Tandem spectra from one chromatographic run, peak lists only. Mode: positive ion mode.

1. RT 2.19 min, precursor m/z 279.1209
- peak(120.0813, 7)
- peak(129.0349, 4)
- peak(167.1033, 4)
- peak(187.1057, 4)
- peak(191.0874, 4)
- peak(207.0992, 5)
- peak(207.1366, 6)
- peak(234.2310, 4)
- peak(264.1317, 5)
- peak(279.1215, 100)

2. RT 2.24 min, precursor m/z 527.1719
- peak(267.1437, 12)
- peak(268.1600, 13)
- peak(281.1343, 14)
- peak(282.1369, 10)
- peak(283.1529, 39)
- peak(284.1578, 10)
- peak(329.0958, 12)
- peak(331.1112, 8)
- peak(465.1821, 6)
- peak(527.1762, 100)

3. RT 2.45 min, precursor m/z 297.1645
- peak(129.0617, 5)
- peak(131.0482, 7)
- peak(133.0635, 4)
- peak(147.0418, 4)
- peak(183.9953, 4)
- peak(279.1349, 17)
- peak(280.1439, 4)
- peak(295.0799, 4)
- peak(295.1524, 15)
- peak(297.1683, 100)

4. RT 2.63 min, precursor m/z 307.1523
- peak(147.1133, 6)
- peak(195.1017, 5)
- peak(201.0522, 5)
- peak(225.1430, 5)
- peak(243.0828, 5)
- peak(272.1206, 7)
- peak(291.1494, 6)
- peak(295.1044, 5)
- peak(305.1394, 9)
- peak(307.1523, 100)

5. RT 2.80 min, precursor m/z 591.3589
- peak(89.0606, 48)
- peak(133.0853, 58)
- peak(134.0916, 8)
- peak(177.1133, 29)
- peak(221.1371, 16)
- peak(265.1609, 11)
- peak(267.1559, 19)
- peak(309.1857, 9)
- peak(351.1766, 9)
- peak(591.3613, 100)

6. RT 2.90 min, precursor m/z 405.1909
- peak(123.0811, 16)
- peak(153.0518, 19)
- peak(163.0734, 20)
- peak(167.0705, 100)
- peak(168.0726, 15)
- peak(177.1094, 16)
- peak(207.1044, 17)
- peak(355.1634, 28)
- peak(403.2248, 16)
- peak(405.1942, 55)

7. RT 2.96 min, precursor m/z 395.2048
- peak(165.0538, 2)
- peak(167.0700, 36)
- peak(168.0728, 5)
- peak(193.0772, 2)
- peak(205.1278, 3)
- peak(211.0971, 8)
- peak(301.1540, 3)
- peak(357.1801, 2)
- peak(393.1878, 45)
- peak(395.2023, 100)

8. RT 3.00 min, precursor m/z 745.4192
- peak(89.0606, 1)
- peak(181.0551, 1)
- peak(184.0706, 1)
- peak(325.1333, 1)
- peak(377.1893, 1)
- peak(445.1451, 1)
- peak(445.1809, 1)
- peak(544.2081, 1)
- peak(743.4266, 1)
- peak(745.4194, 100)

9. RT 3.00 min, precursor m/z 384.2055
- peak(133.0845, 3)
- peak(144.0785, 8)
- peak(177.1132, 4)
- peak(205.1299, 3)
- peak(239.1500, 4)
- peak(267.1271, 3)
- peak(381.6931, 4)
- peak(382.1924, 6)
- peak(382.2227, 3)
- peak(384.2051, 100)

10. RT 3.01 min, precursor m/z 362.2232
- peak(80.0539, 13)
- peak(89.0605, 62)
- peak(102.0665, 29)
- peak(124.0800, 24)
- peak(133.0854, 100)
- peak(146.0940, 10)
- peak(155.0984, 31)
- peak(177.1118, 52)
- peak(199.1286, 15)
- peak(221.1469, 12)

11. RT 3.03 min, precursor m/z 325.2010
- peak(89.0636, 22)
- peak(95.0480, 9)
- peak(151.0687, 11)
- peak(155.1055, 18)
- peak(179.0938, 10)
- peak(225.1599, 10)
- peak(289.1870, 10)
- peak(323.1476, 26)
- peak(323.1798, 53)
- peak(325.1978, 100)

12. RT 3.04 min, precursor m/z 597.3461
- peak(184.0724, 3)
- peak(235.1685, 2)
- peak(281.1006, 2)
- peak(335.1866, 6)
- peak(351.1352, 3)
- peak(594.3994, 3)
- peak(595.1711, 2)
- peak(595.3153, 4)
- peak(595.3461, 5)
- peak(597.3463, 100)

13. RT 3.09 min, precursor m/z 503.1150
- peak(177.1136, 15)
- peak(181.0502, 68)
- peak(191.1287, 13)
- peak(343.1089, 14)
- peak(365.0711, 31)
- peak(465.2431, 12)
- peak(469.2675, 12)
- peak(500.1981, 42)
- peak(501.1918, 14)
- peak(503.1153, 100)

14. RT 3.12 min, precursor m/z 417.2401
- peak(89.0604, 100)
- peak(133.0849, 70)
- peak(144.0767, 54)
- peak(155.1009, 25)
- peak(166.0899, 82)
- peak(167.0695, 41)
- peak(177.1123, 51)
- peak(188.1045, 65)
- peak(210.1163, 40)
- peak(387.1327, 22)

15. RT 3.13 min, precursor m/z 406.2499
- peak(87.0427, 23)
- peak(89.0585, 71)
- peak(133.0882, 100)
- peak(146.0947, 19)
- peak(155.0986, 50)
- peak(173.0560, 20)
- peak(181.0476, 23)
- peak(183.1290, 19)
- peak(207.1029, 28)
- peak(389.1939, 27)

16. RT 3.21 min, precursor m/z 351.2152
- peak(163.0795, 2)
- peak(207.0623, 3)
- peak(223.0401, 2)
- peak(233.1122, 2)
- peak(333.1344, 2)
- peak(333.2025, 9)
- peak(336.1924, 2)
- peak(349.1529, 2)
- peak(349.1988, 6)
- peak(351.2156, 100)

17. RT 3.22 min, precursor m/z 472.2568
- peak(89.0598, 13)
- peak(133.0846, 14)
- peak(144.0755, 7)
- peak(188.1052, 8)
- peak(210.1183, 5)
- peak(461.2646, 11)
- peak(461.7691, 4)
- peak(469.2660, 15)
- peak(469.7502, 17)
- peak(472.2578, 100)

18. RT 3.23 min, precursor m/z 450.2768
- peak(89.0586, 100)
- peak(111.0779, 20)
- peak(133.0895, 64)
- peak(146.0950, 24)
- peak(155.0983, 64)
- peak(168.1049, 18)
- peak(177.1128, 87)
- peak(242.1259, 18)
- peak(433.2596, 25)
- peak(448.2774, 23)

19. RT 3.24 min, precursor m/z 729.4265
- peak(309.1632, 3)
- peak(367.2100, 6)
- peak(381.1861, 4)
- peak(382.2290, 3)
- peak(383.1613, 3)
- peak(405.1850, 3)
- peak(725.4597, 3)
- peak(726.4833, 3)
- peak(727.4178, 5)
- peak(729.4219, 100)

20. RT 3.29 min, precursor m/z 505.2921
- peak(89.0607, 66)
- peak(133.0860, 100)
- peak(144.0767, 33)
- peak(155.0997, 29)
- peak(166.0893, 92)
- peak(177.1117, 47)
- peak(188.1050, 42)
- peak(210.1170, 29)
- peak(221.1379, 44)
- peak(232.1291, 31)

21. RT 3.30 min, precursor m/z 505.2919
- peak(89.0605, 100)
- peak(133.0853, 86)
- peak(144.0763, 53)
- peak(166.0894, 53)
- peak(177.1136, 47)
- peak(188.1023, 58)
- peak(199.1260, 23)
- peak(210.1169, 48)
- peak(221.1363, 28)
- peak(232.1331, 23)

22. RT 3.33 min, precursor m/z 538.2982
- peak(119.0852, 3)
- peak(133.0871, 6)
- peak(166.0899, 6)
- peak(177.1125, 5)
- peak(221.1402, 5)
- peak(527.3086, 7)
- peak(535.2910, 14)
- peak(535.7989, 9)
- peak(536.3008, 7)
- peak(538.2942, 100)

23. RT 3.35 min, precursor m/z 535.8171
- peak(89.0583, 47)
- peak(133.0837, 100)
- peak(210.1156, 24)
- peak(221.1389, 27)
- peak(232.1284, 48)
- peak(254.1434, 26)
- peak(323.1784, 22)
- peak(527.3087, 35)
- peak(527.8068, 31)
- peak(533.2692, 46)

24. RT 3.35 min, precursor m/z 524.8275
- peak(89.0586, 30)
- peak(133.0850, 100)
- peak(144.0806, 33)
- peak(166.0884, 33)
- peak(177.1125, 62)
- peak(181.0522, 83)
- peak(199.1269, 51)
- peak(210.1193, 55)
- peak(523.2567, 48)
- peak(523.2906, 82)

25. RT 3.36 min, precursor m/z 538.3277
- peak(89.0596, 83)
- peak(124.0823, 27)
- peak(133.0853, 100)
- peak(155.1019, 37)
- peak(177.1098, 59)
- peak(199.1264, 35)
- peak(221.1372, 33)
- peak(535.2543, 22)
- peak(535.2955, 32)
- peak(535.3193, 29)

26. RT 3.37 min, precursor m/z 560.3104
- peak(89.0581, 6)
- peak(188.1023, 4)
- peak(210.1170, 5)
- peak(232.1347, 5)
- peak(233.0682, 4)
- peak(254.1430, 5)
- peak(549.3165, 8)
- peak(557.2975, 11)
- peak(557.8011, 9)
- peak(560.3097, 100)

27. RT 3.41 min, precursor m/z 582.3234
- peak(133.0858, 8)
- peak(184.0746, 21)
- peak(188.1068, 7)
- peak(232.1288, 7)
- peak(571.3342, 4)
- peak(571.8314, 6)
- peak(579.3132, 12)
- peak(579.8448, 11)
- peak(580.3552, 12)
- peak(582.3217, 100)

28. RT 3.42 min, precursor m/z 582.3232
- peak(89.0607, 6)
- peak(133.0857, 11)
- peak(177.1129, 6)
- peak(184.0723, 11)
- peak(188.1005, 10)
- peak(571.3330, 8)
- peak(579.3088, 22)
- peak(579.8343, 16)
- peak(580.3359, 12)
- peak(582.3219, 100)

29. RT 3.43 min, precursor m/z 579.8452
- peak(89.0580, 75)
- peak(133.0858, 84)
- peak(155.0994, 32)
- peak(177.1139, 100)
- peak(183.1038, 37)
- peak(209.0803, 36)
- peak(254.1441, 48)
- peak(339.1209, 42)
- peak(571.3354, 55)
- peak(579.8430, 64)

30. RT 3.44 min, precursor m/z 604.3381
- peak(89.0591, 11)
- peak(127.0786, 4)
- peak(175.0987, 4)
- peak(177.1151, 4)
- peak(254.1445, 7)
- peak(593.8459, 8)
- peak(601.3255, 9)
- peak(601.8444, 13)
- peak(602.3517, 14)
- peak(604.3335, 100)

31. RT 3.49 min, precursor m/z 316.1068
- peak(85.0291, 14)
- peak(107.0493, 41)
- peak(133.0621, 47)
- peak(141.0943, 13)
- peak(158.9941, 15)
- peak(185.0387, 32)
- peak(250.0921, 20)
- peak(259.0907, 37)
- peak(267.0426, 13)
- peak(316.1106, 100)

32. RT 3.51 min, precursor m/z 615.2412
- peak(133.0832, 6)
- peak(147.0823, 6)
- peak(167.0708, 9)
- peak(175.0707, 6)
- peak(254.1447, 8)
- peak(407.2097, 7)
- peak(503.2243, 6)
- peak(612.2367, 8)
- peak(613.3509, 6)
- peak(615.2418, 100)

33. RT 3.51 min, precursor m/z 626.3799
- peak(89.0608, 9)
- peak(133.0864, 19)
- peak(177.1111, 11)
- peak(199.1270, 4)
- peak(221.1357, 7)
- peak(246.9203, 4)
- peak(541.0080, 7)
- peak(622.0339, 9)
- peak(623.0307, 100)
- peak(624.0375, 20)

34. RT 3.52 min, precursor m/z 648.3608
- peak(89.0606, 8)
- peak(133.0882, 15)
- peak(177.1114, 11)
- peak(243.1498, 9)
- peak(435.2497, 6)
- peak(637.8646, 6)
- peak(645.8821, 19)
- peak(646.3954, 11)
- peak(646.8527, 7)
- peak(648.3604, 100)

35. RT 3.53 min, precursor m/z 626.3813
- peak(133.0849, 6)
- peak(177.1104, 10)
- peak(199.1253, 4)
- peak(221.1376, 4)
- peak(540.0078, 4)
- peak(541.0080, 4)
- peak(622.0339, 8)
- peak(623.0315, 100)
- peak(623.3210, 5)
- peak(624.0336, 29)

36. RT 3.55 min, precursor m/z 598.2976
- peak(124.9982, 5)
- peak(184.0732, 100)
- peak(185.0766, 11)
- peak(335.1276, 4)
- peak(595.2907, 7)
- peak(595.3649, 27)
- peak(596.3146, 9)
- peak(596.3634, 10)
- peak(598.2960, 68)

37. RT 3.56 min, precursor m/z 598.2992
- peak(125.0011, 4)
- peak(184.0733, 91)
- peak(595.3594, 14)
- peak(596.3248, 6)
- peak(596.3543, 6)
- peak(598.2993, 100)

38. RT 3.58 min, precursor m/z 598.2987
- peak(167.0678, 4)
- peak(184.0735, 84)
- peak(185.0770, 10)
- peak(595.3467, 17)
- peak(596.3166, 8)
- peak(596.3561, 7)
- peak(598.2996, 100)

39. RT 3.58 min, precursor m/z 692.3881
- peak(133.0870, 14)
- peak(309.1994, 8)
- peak(349.1951, 12)
- peak(351.2105, 22)
- peak(367.2086, 8)
- peak(689.3654, 10)
- peak(689.9135, 23)
- peak(690.3745, 11)
- peak(690.4087, 11)
- peak(692.3854, 100)

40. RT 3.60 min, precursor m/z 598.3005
- peak(124.9989, 7)
- peak(184.0739, 100)
- peak(185.0793, 7)
- peak(584.4020, 5)
- peak(595.2379, 10)
- peak(595.2917, 6)
- peak(595.3583, 25)
- peak(596.3181, 16)
- peak(596.3551, 13)
- peak(598.2996, 94)

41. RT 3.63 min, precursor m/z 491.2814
- peak(89.0595, 100)
- peak(133.0876, 100)
- peak(144.0776, 58)
- peak(177.1099, 88)
- peak(196.1050, 52)
- peak(209.1252, 48)
- peak(210.1136, 58)
- peak(221.1212, 63)
- peak(475.2560, 52)
- peak(489.2388, 88)

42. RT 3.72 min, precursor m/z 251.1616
- peak(85.0668, 4)
- peak(105.0713, 3)
- peak(147.0703, 3)
- peak(147.1170, 4)
- peak(148.1208, 4)
- peak(153.0807, 3)
- peak(165.0923, 5)
- peak(189.7962, 3)
- peak(241.1067, 4)
- peak(251.1630, 100)

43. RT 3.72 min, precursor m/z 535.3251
- peak(89.0593, 55)
- peak(133.0854, 87)
- peak(149.1221, 16)
- peak(177.1130, 100)
- peak(199.1240, 25)
- peak(206.1354, 16)
- peak(221.1400, 49)
- peak(267.1612, 15)
- peak(309.1926, 16)
- peak(533.2974, 85)

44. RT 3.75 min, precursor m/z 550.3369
- peak(89.0607, 74)
- peak(124.0820, 66)
- peak(133.0867, 100)
- peak(146.0939, 69)
- peak(155.0998, 36)
- peak(177.1168, 45)
- peak(239.1355, 44)
- peak(524.2705, 37)
- peak(547.2997, 43)
- peak(548.2593, 46)

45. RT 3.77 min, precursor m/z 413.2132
- peak(127.0794, 7)
- peak(147.1155, 11)
- peak(153.0907, 7)
- peak(227.1435, 6)
- peak(377.2271, 6)
- peak(393.2602, 6)
- peak(411.1937, 7)
- peak(411.2317, 15)
- peak(411.2734, 7)
- peak(413.2156, 100)

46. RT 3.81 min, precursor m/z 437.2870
- peak(167.0760, 5)
- peak(189.1191, 4)
- peak(247.0979, 4)
- peak(247.1363, 5)
- peak(377.2228, 5)
- peak(417.2431, 17)
- peak(435.1913, 6)
- peak(435.2405, 48)
- peak(435.2717, 53)
- peak(437.2857, 100)

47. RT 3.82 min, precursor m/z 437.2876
- peak(133.0843, 7)
- peak(256.1408, 5)
- peak(274.1159, 6)
- peak(377.2318, 6)
- peak(417.2459, 8)
- peak(419.2609, 5)
- peak(435.2262, 29)
- peak(435.2711, 60)
- peak(435.3144, 6)
- peak(437.2863, 100)

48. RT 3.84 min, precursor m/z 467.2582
- peak(124.0819, 34)
- peak(133.0816, 18)
- peak(155.0995, 15)
- peak(165.0870, 18)
- peak(251.1273, 78)
- peak(351.1809, 18)
- peak(433.2602, 15)
- peak(464.2656, 22)
- peak(465.2554, 100)
- peak(467.2625, 99)

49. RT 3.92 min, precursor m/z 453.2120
- peak(209.0774, 12)
- peak(251.1257, 7)
- peak(291.1521, 12)
- peak(309.1700, 16)
- peak(335.1814, 24)
- peak(349.1903, 6)
- peak(393.2267, 13)
- peak(450.2472, 11)
- peak(451.2659, 100)
- peak(453.2083, 41)

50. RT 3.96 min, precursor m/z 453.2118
- peak(87.0412, 5)
- peak(113.0557, 5)
- peak(251.1264, 10)
- peak(293.1389, 5)
- peak(309.1650, 21)
- peak(433.2573, 9)
- peak(450.2544, 7)
- peak(451.1157, 5)
- peak(451.2675, 100)
- peak(453.2062, 61)

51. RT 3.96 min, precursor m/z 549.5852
- peak(89.0599, 48)
- peak(95.0512, 32)
- peak(124.0814, 77)
- peak(133.0837, 57)
- peak(146.0939, 52)
- peak(166.0903, 41)
- peak(309.1709, 32)
- peak(409.2131, 28)
- peak(493.3115, 39)
- peak(547.3039, 100)

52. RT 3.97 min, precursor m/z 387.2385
- peak(97.1024, 15)
- peak(125.0942, 12)
- peak(147.1165, 17)
- peak(189.1115, 18)
- peak(207.0629, 13)
- peak(285.1918, 14)
- peak(351.2173, 12)
- peak(369.2325, 13)
- peak(385.2176, 16)
- peak(387.2401, 100)

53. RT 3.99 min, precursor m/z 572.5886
- peak(89.0597, 100)
- peak(124.0809, 54)
- peak(133.0859, 71)
- peak(177.1124, 67)
- peak(199.1270, 53)
- peak(221.1382, 79)
- peak(309.1528, 55)
- peak(569.3111, 62)
- peak(569.3599, 66)
- peak(570.3261, 70)

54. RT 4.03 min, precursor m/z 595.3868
- peak(89.0593, 56)
- peak(124.0812, 14)
- peak(133.0854, 45)
- peak(177.1119, 28)
- peak(190.1308, 16)
- peak(254.1399, 12)
- peak(267.1559, 15)
- peak(367.2123, 12)
- peak(578.3754, 16)
- peak(593.3268, 100)

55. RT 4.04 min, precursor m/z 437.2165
- peak(137.0586, 5)
- peak(147.0817, 4)
- peak(249.1099, 5)
- peak(309.1855, 4)
- peak(401.1929, 6)
- peak(417.2639, 12)
- peak(418.2656, 6)
- peak(435.2366, 43)
- peak(435.2726, 100)
- peak(437.2119, 39)

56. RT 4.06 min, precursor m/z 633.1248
- peak(89.0598, 73)
- peak(102.0690, 64)
- peak(107.0845, 33)
- peak(133.0885, 100)
- peak(146.0975, 27)
- peak(155.0997, 29)
- peak(177.1130, 72)
- peak(199.1281, 32)
- peak(630.3593, 26)
- peak(631.3408, 52)

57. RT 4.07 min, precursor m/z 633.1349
- peak(89.0599, 92)
- peak(124.0790, 46)
- peak(133.0869, 79)
- peak(146.0913, 51)
- peak(177.1129, 78)
- peak(199.1320, 49)
- peak(212.1348, 41)
- peak(243.1534, 39)
- peak(631.2974, 64)
- peak(631.3541, 100)

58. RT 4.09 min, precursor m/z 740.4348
- peak(125.0980, 10)
- peak(145.1022, 15)
- peak(179.0760, 11)
- peak(184.0717, 100)
- peak(467.2890, 12)
- peak(525.5861, 11)
- peak(614.3419, 11)
- peak(636.4010, 13)
- peak(737.4378, 33)
- peak(740.4404, 32)

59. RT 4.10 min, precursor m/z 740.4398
- peak(184.0710, 100)
- peak(213.1212, 10)
- peak(372.1820, 10)
- peak(522.2758, 10)
- peak(538.6520, 9)
- peak(722.4335, 9)
- peak(737.4183, 15)
- peak(738.4103, 11)
- peak(738.4541, 16)
- peak(740.4372, 39)

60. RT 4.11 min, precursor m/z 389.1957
- peak(93.0714, 22)
- peak(107.0873, 12)
- peak(123.0454, 14)
- peak(148.0851, 12)
- peak(309.1900, 14)
- peak(333.2228, 12)
- peak(336.1855, 12)
- peak(387.1822, 21)
- peak(387.2626, 13)
- peak(389.1921, 100)

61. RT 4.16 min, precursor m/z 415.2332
- peak(97.1002, 19)
- peak(125.0942, 16)
- peak(183.0986, 9)
- peak(189.1115, 33)
- peak(209.1133, 9)
- peak(225.1195, 9)
- peak(227.1287, 16)
- peak(230.0718, 10)
- peak(386.1874, 10)
- peak(415.2355, 100)

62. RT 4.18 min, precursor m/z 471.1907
- peak(159.0783, 10)
- peak(191.0979, 9)
- peak(209.0442, 17)
- peak(227.0564, 18)
- peak(245.0713, 28)
- peak(263.0849, 13)
- peak(285.1116, 16)
- peak(299.1307, 14)
- peak(301.0980, 30)
- peak(471.1870, 100)

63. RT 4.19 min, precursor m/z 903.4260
- peak(227.0597, 9)
- peak(245.0685, 13)
- peak(263.0804, 10)
- peak(301.0962, 8)
- peak(319.1010, 6)
- peak(419.2340, 7)
- peak(455.2277, 10)
- peak(471.1885, 100)
- peak(472.1944, 27)
- peak(903.4196, 7)

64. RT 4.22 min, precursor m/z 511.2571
- peak(99.0434, 18)
- peak(133.0880, 17)
- peak(151.1119, 15)
- peak(165.0924, 24)
- peak(175.0958, 17)
- peak(284.1659, 15)
- peak(508.2534, 22)
- peak(509.2281, 19)
- peak(509.3079, 34)
- peak(511.2503, 100)

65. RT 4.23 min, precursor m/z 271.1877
- peak(86.0645, 12)
- peak(115.0554, 7)
- peak(121.1073, 15)
- peak(126.0918, 7)
- peak(145.1009, 10)
- peak(153.0898, 8)
- peak(194.1063, 8)
- peak(213.1181, 10)
- peak(237.1903, 9)
- peak(271.1888, 100)

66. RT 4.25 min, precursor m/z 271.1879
- peak(111.1170, 8)
- peak(115.0250, 13)
- peak(156.0054, 10)
- peak(159.1242, 11)
- peak(165.1219, 8)
- peak(188.1089, 17)
- peak(197.0809, 13)
- peak(198.1328, 9)
- peak(211.1671, 8)
- peak(271.1888, 100)

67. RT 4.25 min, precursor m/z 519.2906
- peak(133.0869, 16)
- peak(171.0834, 16)
- peak(173.0951, 13)
- peak(192.0167, 13)
- peak(271.1284, 17)
- peak(323.1915, 14)
- peak(391.2647, 16)
- peak(499.2934, 20)
- peak(517.2157, 20)
- peak(517.3124, 100)

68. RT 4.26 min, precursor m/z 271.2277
- peak(121.1097, 82)
- peak(126.9943, 76)
- peak(158.0682, 76)
- peak(213.1247, 100)
- peak(229.1735, 91)
- peak(237.1983, 73)
- peak(247.0803, 91)
- peak(251.1544, 79)
- peak(258.1095, 97)
- peak(259.0850, 70)

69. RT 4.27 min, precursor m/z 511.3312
- peak(125.0951, 51)
- peak(152.0795, 40)
- peak(153.0866, 52)
- peak(325.1833, 41)
- peak(393.2275, 51)
- peak(491.2944, 66)
- peak(508.2664, 64)
- peak(508.3036, 73)
- peak(509.2589, 98)
- peak(509.3054, 100)

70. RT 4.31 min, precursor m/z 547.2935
- peak(131.0842, 40)
- peak(141.0931, 37)
- peak(153.0867, 36)
- peak(175.1462, 55)
- peak(203.0692, 40)
- peak(433.2346, 41)
- peak(436.2520, 34)
- peak(545.2811, 45)
- peak(545.3124, 100)
- peak(545.3556, 63)

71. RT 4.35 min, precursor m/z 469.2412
- peak(97.0975, 12)
- peak(151.1120, 15)
- peak(161.1031, 12)
- peak(225.1109, 12)
- peak(259.1538, 12)
- peak(449.2856, 19)
- peak(466.2386, 13)
- peak(467.2472, 39)
- peak(467.3120, 15)
- peak(469.2450, 100)

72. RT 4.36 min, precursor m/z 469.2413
- peak(133.0994, 11)
- peak(169.1284, 11)
- peak(193.1307, 11)
- peak(267.1628, 18)
- peak(433.2621, 12)
- peak(449.2873, 11)
- peak(466.2518, 15)
- peak(466.2795, 24)
- peak(467.2509, 35)
- peak(469.2384, 100)

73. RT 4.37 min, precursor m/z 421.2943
- peak(101.0616, 7)
- peak(116.0742, 5)
- peak(149.0571, 6)
- peak(169.0880, 6)
- peak(327.1722, 6)
- peak(403.3207, 5)
- peak(419.1761, 6)
- peak(419.2380, 47)
- peak(419.2763, 52)
- peak(421.2914, 100)

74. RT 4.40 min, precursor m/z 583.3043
- peak(89.0590, 40)
- peak(181.0485, 34)
- peak(227.1296, 48)
- peak(285.0163, 34)
- peak(580.3644, 58)
- peak(580.3959, 53)
- peak(581.2574, 100)
- peak(581.3019, 90)
- peak(581.3562, 71)
- peak(581.3776, 82)

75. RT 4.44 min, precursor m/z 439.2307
- peak(83.0469, 9)
- peak(163.1133, 9)
- peak(185.1223, 9)
- peak(271.1317, 8)
- peak(279.1657, 8)
- peak(436.2698, 26)
- peak(437.2067, 14)
- peak(437.2512, 24)
- peak(437.2852, 12)
- peak(439.2296, 100)

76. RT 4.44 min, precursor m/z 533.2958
- peak(133.0892, 27)
- peak(147.1182, 21)
- peak(333.1942, 26)
- peak(355.2136, 33)
- peak(497.3133, 26)
- peak(515.2860, 30)
- peak(517.3115, 29)
- peak(530.2939, 26)
- peak(531.2966, 100)
- peak(531.3510, 24)

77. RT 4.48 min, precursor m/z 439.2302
- peak(111.0776, 5)
- peak(269.0849, 5)
- peak(269.1202, 6)
- peak(273.1711, 6)
- peak(278.1376, 6)
- peak(325.1714, 5)
- peak(415.6592, 5)
- peak(436.2766, 16)
- peak(437.2753, 14)
- peak(439.2312, 100)

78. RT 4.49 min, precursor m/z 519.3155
- peak(227.1269, 21)
- peak(294.1870, 23)
- peak(333.1644, 24)
- peak(359.2085, 21)
- peak(499.3073, 27)
- peak(501.2607, 22)
- peak(501.3138, 37)
- peak(516.3145, 37)
- peak(517.2823, 100)
- peak(517.3138, 96)

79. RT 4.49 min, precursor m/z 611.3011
- peak(133.0843, 17)
- peak(151.0799, 15)
- peak(173.1151, 21)
- peak(190.1179, 17)
- peak(423.2007, 15)
- peak(453.1996, 15)
- peak(453.2131, 16)
- peak(609.2609, 24)
- peak(609.3547, 56)
- peak(611.3027, 100)

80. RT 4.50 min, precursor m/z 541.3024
- peak(95.0494, 20)
- peak(123.0806, 13)
- peak(143.1085, 18)
- peak(153.0845, 18)
- peak(235.0992, 13)
- peak(287.0186, 13)
- peak(387.2370, 17)
- peak(539.2627, 28)
- peak(539.3232, 14)
- peak(541.3030, 100)

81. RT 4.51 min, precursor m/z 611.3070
- peak(115.0819, 10)
- peak(133.0893, 11)
- peak(161.0995, 16)
- peak(165.0900, 10)
- peak(171.1007, 10)
- peak(417.1823, 11)
- peak(423.1992, 15)
- peak(608.3399, 19)
- peak(609.3241, 26)
- peak(611.3003, 100)

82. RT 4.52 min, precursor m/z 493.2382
- peak(93.0709, 10)
- peak(249.1087, 13)
- peak(281.0825, 8)
- peak(283.1576, 13)
- peak(294.1514, 10)
- peak(393.1082, 9)
- peak(457.2903, 9)
- peak(491.2652, 57)
- peak(491.3331, 8)
- peak(493.2399, 100)

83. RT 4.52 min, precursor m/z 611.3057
- peak(184.0796, 9)
- peak(192.1351, 9)
- peak(221.1418, 9)
- peak(301.1481, 10)
- peak(437.1820, 12)
- peak(441.2115, 8)
- peak(608.3430, 11)
- peak(608.3974, 12)
- peak(609.3299, 25)
- peak(611.3053, 100)

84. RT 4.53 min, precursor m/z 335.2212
- peak(95.0833, 5)
- peak(121.0944, 4)
- peak(123.0420, 4)
- peak(167.1064, 5)
- peak(183.0509, 5)
- peak(235.1415, 4)
- peak(255.0999, 6)
- peak(328.8461, 5)
- peak(333.1996, 9)
- peak(335.2188, 100)

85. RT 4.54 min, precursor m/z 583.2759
- peak(107.0709, 13)
- peak(107.0840, 12)
- peak(133.0994, 18)
- peak(149.0878, 15)
- peak(321.1668, 11)
- peak(393.2484, 15)
- peak(580.3190, 24)
- peak(581.2823, 31)
- peak(581.3215, 23)
- peak(583.2761, 100)

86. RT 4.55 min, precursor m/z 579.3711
- peak(149.0944, 20)
- peak(175.1111, 18)
- peak(227.1366, 26)
- peak(303.1580, 17)
- peak(543.2758, 20)
- peak(559.3019, 23)
- peak(559.3545, 20)
- peak(576.3292, 31)
- peak(576.3683, 19)
- peak(577.3369, 100)

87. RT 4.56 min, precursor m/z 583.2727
- peak(153.0921, 16)
- peak(177.1125, 21)
- peak(367.2141, 15)
- peak(395.1631, 20)
- peak(579.8415, 16)
- peak(580.3530, 69)
- peak(581.2485, 28)
- peak(581.2899, 53)
- peak(581.3591, 30)
- peak(583.2756, 100)

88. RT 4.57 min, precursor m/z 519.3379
- peak(123.0401, 30)
- peak(177.1105, 17)
- peak(191.1032, 25)
- peak(253.1355, 24)
- peak(293.1364, 19)
- peak(377.1926, 19)
- peak(401.2317, 22)
- peak(445.2743, 19)
- peak(459.2711, 27)
- peak(517.3035, 100)

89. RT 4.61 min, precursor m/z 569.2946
- peak(191.1082, 4)
- peak(211.0905, 4)
- peak(227.1267, 5)
- peak(245.1354, 4)
- peak(249.1475, 4)
- peak(381.1891, 6)
- peak(409.1902, 4)
- peak(566.3703, 9)
- peak(567.3149, 23)
- peak(569.2947, 100)

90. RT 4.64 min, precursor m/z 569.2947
- peak(123.0423, 6)
- peak(151.1123, 10)
- peak(173.1142, 7)
- peak(223.1461, 6)
- peak(381.1874, 9)
- peak(566.2886, 6)
- peak(566.3522, 13)
- peak(567.2729, 15)
- peak(567.3213, 16)
- peak(569.2944, 100)

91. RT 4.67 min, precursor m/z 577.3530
- peak(115.0757, 18)
- peak(133.0885, 33)
- peak(227.1343, 18)
- peak(231.1428, 20)
- peak(251.0938, 19)
- peak(363.2250, 16)
- peak(521.3106, 16)
- peak(556.3656, 19)
- peak(574.3469, 16)
- peak(575.3187, 100)

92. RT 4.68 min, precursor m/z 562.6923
- peak(89.0606, 61)
- peak(173.0916, 44)
- peak(177.1143, 97)
- peak(191.1301, 58)
- peak(443.2218, 37)
- peak(529.3276, 59)
- peak(542.3078, 46)
- peak(559.2878, 38)
- peak(559.3304, 43)
- peak(560.3273, 100)

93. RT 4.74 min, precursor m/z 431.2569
- peak(123.0391, 13)
- peak(123.0776, 14)
- peak(133.0668, 15)
- peak(134.0690, 16)
- peak(203.1160, 15)
- peak(297.1378, 19)
- peak(339.1925, 14)
- peak(405.2755, 13)
- peak(429.2614, 18)
- peak(431.2552, 100)

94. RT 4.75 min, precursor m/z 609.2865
- peak(89.0593, 10)
- peak(133.0851, 11)
- peak(177.1144, 9)
- peak(297.2039, 7)
- peak(415.2335, 8)
- peak(417.2371, 11)
- peak(423.2433, 7)
- peak(606.3206, 10)
- peak(607.3335, 36)
- peak(609.2900, 100)

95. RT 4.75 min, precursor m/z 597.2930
- peak(199.1001, 9)
- peak(235.1308, 14)
- peak(409.1815, 19)
- peak(412.6745, 9)
- peak(437.2013, 9)
- peak(581.4211, 14)
- peak(594.3390, 14)
- peak(595.3060, 28)
- peak(595.3455, 38)
- peak(597.2871, 100)

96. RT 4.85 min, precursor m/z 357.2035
- peak(278.2367, 5)
- peak(319.2311, 5)
- peak(321.2780, 7)
- peak(322.2689, 5)
- peak(340.1607, 5)
- peak(346.1425, 5)
- peak(355.2440, 8)
- peak(355.2832, 7)
- peak(355.3090, 5)
- peak(357.2054, 100)

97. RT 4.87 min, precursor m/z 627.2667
- peak(89.0599, 24)
- peak(133.0866, 41)
- peak(227.1312, 33)
- peak(439.1710, 58)
- peak(624.0409, 100)
- peak(624.3807, 27)
- peak(625.0156, 18)
- peak(625.3222, 68)
- peak(625.3645, 48)
- peak(627.2650, 99)

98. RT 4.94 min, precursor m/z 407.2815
- peak(107.0857, 8)
- peak(131.0822, 7)
- peak(152.9913, 8)
- peak(221.1551, 7)
- peak(291.2625, 7)
- peak(297.1435, 8)
- peak(371.1856, 8)
- peak(405.2238, 16)
- peak(405.2505, 11)
- peak(407.2860, 100)

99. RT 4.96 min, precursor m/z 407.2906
- peak(81.0698, 8)
- peak(123.0783, 12)
- peak(137.0997, 10)
- peak(277.1394, 11)
- peak(310.3060, 8)
- peak(334.1301, 9)
- peak(390.2717, 11)
- peak(405.2232, 14)
- peak(405.2748, 12)
- peak(407.2881, 100)

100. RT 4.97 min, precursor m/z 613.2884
- peak(89.0580, 13)
- peak(133.0888, 13)
- peak(263.0800, 17)
- peak(425.1833, 25)
- peak(545.3239, 12)
- peak(597.3295, 22)
- peak(610.3351, 16)
- peak(611.3088, 53)
- peak(611.3823, 14)
- peak(613.2886, 100)

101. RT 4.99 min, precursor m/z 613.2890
- peak(89.0591, 17)
- peak(133.0844, 34)
- peak(245.0691, 20)
- peak(401.2243, 18)
- peak(425.1909, 32)
- peak(595.3469, 15)
- peak(611.2996, 51)
- peak(611.3295, 51)
- peak(611.3868, 18)
- peak(613.2891, 100)

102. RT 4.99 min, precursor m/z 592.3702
- peak(189.1161, 31)
- peak(227.1259, 100)
- peak(387.2361, 62)
- peak(409.2219, 39)
- peak(415.2344, 42)
- peak(539.3254, 49)
- peak(557.3332, 69)
- peak(558.3323, 35)
- peak(589.3347, 28)
- peak(589.3966, 27)

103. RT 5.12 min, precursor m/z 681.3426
- peak(89.0622, 13)
- peak(133.0899, 11)
- peak(184.0752, 17)
- peak(188.1020, 8)
- peak(205.0613, 9)
- peak(493.2260, 8)
- peak(517.2520, 9)
- peak(679.3604, 33)
- peak(679.4605, 62)
- peak(681.3440, 100)

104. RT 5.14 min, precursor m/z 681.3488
- peak(133.0843, 16)
- peak(184.0739, 17)
- peak(185.0756, 16)
- peak(209.1539, 15)
- peak(219.1349, 17)
- peak(678.3383, 17)
- peak(679.3386, 45)
- peak(679.3948, 46)
- peak(679.4592, 100)
- peak(681.3492, 99)

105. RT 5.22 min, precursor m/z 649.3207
- peak(89.0617, 31)
- peak(103.0413, 14)
- peak(115.0759, 20)
- peak(133.0912, 19)
- peak(162.1202, 16)
- peak(335.2181, 18)
- peak(646.3932, 21)
- peak(647.3408, 34)
- peak(647.4050, 62)
- peak(649.3189, 100)

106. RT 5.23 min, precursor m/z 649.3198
- peak(89.0630, 11)
- peak(131.0654, 8)
- peak(133.0854, 9)
- peak(227.1258, 10)
- peak(318.1363, 7)
- peak(646.3820, 18)
- peak(647.3093, 8)
- peak(647.3924, 27)
- peak(647.7281, 9)
- peak(649.3261, 100)

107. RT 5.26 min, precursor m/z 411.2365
- peak(147.1184, 8)
- peak(189.1318, 6)
- peak(191.0736, 6)
- peak(227.1286, 10)
- peak(257.0286, 7)
- peak(257.0453, 7)
- peak(409.2194, 23)
- peak(409.3085, 12)
- peak(409.3452, 8)
- peak(411.2327, 100)

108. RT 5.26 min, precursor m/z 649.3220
- peak(133.0845, 38)
- peak(209.1314, 15)
- peak(249.1131, 18)
- peak(251.1500, 16)
- peak(347.1950, 14)
- peak(461.2148, 13)
- peak(646.4006, 19)
- peak(647.3532, 26)
- peak(647.4119, 31)
- peak(649.3255, 100)

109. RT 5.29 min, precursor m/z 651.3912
- peak(131.0829, 35)
- peak(163.0730, 32)
- peak(166.0929, 48)
- peak(189.1094, 35)
- peak(193.1249, 44)
- peak(648.3476, 33)
- peak(648.4130, 42)
- peak(649.3306, 100)
- peak(649.4173, 44)
- peak(649.4595, 62)

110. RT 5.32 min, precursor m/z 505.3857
- peak(143.1062, 10)
- peak(225.0984, 44)
- peak(282.2729, 14)
- peak(287.1445, 8)
- peak(343.2942, 7)
- peak(350.3192, 100)
- peak(351.3193, 10)
- peak(483.2539, 8)
- peak(503.3478, 49)
- peak(505.3880, 87)

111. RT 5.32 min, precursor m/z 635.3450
- peak(89.0625, 11)
- peak(133.1021, 10)
- peak(149.0962, 9)
- peak(184.0755, 10)
- peak(249.1089, 17)
- peak(632.4009, 9)
- peak(633.0519, 10)
- peak(633.3057, 10)
- peak(633.3586, 20)
- peak(635.3401, 100)

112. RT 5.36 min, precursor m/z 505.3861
- peak(95.0858, 5)
- peak(127.0745, 5)
- peak(225.0995, 41)
- peak(292.1630, 5)
- peak(350.2650, 6)
- peak(350.3175, 76)
- peak(351.3205, 19)
- peak(503.2956, 11)
- peak(503.3570, 21)
- peak(505.3834, 100)

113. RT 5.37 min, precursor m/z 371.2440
- peak(83.0480, 8)
- peak(97.1025, 16)
- peak(127.1118, 8)
- peak(171.1054, 9)
- peak(189.0900, 9)
- peak(189.1124, 21)
- peak(353.2317, 10)
- peak(369.3022, 9)
- peak(369.3451, 19)
- peak(371.2464, 100)

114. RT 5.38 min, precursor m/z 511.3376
- peak(205.1253, 10)
- peak(261.1684, 8)
- peak(267.1633, 11)
- peak(397.2174, 7)
- peak(477.3853, 9)
- peak(493.3456, 7)
- peak(494.3243, 9)
- peak(509.2728, 9)
- peak(509.3133, 14)
- peak(511.3384, 100)

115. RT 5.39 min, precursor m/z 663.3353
- peak(133.0832, 9)
- peak(184.0702, 6)
- peak(227.1263, 8)
- peak(249.1057, 4)
- peak(397.2233, 4)
- peak(475.2281, 8)
- peak(660.3776, 9)
- peak(661.3586, 10)
- peak(661.3945, 13)
- peak(663.3346, 100)

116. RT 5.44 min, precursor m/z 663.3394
- peak(133.0794, 11)
- peak(143.1035, 10)
- peak(171.1006, 8)
- peak(309.2078, 10)
- peak(437.2178, 14)
- peak(643.4230, 9)
- peak(660.3743, 8)
- peak(661.3281, 9)
- peak(661.3934, 18)
- peak(663.3321, 100)

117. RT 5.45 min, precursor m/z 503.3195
- peak(107.0903, 6)
- peak(200.1660, 5)
- peak(225.0967, 16)
- peak(226.1041, 5)
- peak(350.3177, 100)
- peak(351.3160, 25)
- peak(453.3398, 7)
- peak(501.2869, 7)
- peak(501.3278, 24)
- peak(503.3245, 61)

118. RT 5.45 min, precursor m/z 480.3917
- peak(199.1676, 22)
- peak(200.1021, 14)
- peak(350.3171, 71)
- peak(351.3178, 14)
- peak(405.1686, 14)
- peak(407.1700, 10)
- peak(477.2819, 11)
- peak(478.2796, 10)
- peak(478.4101, 33)
- peak(480.3892, 100)
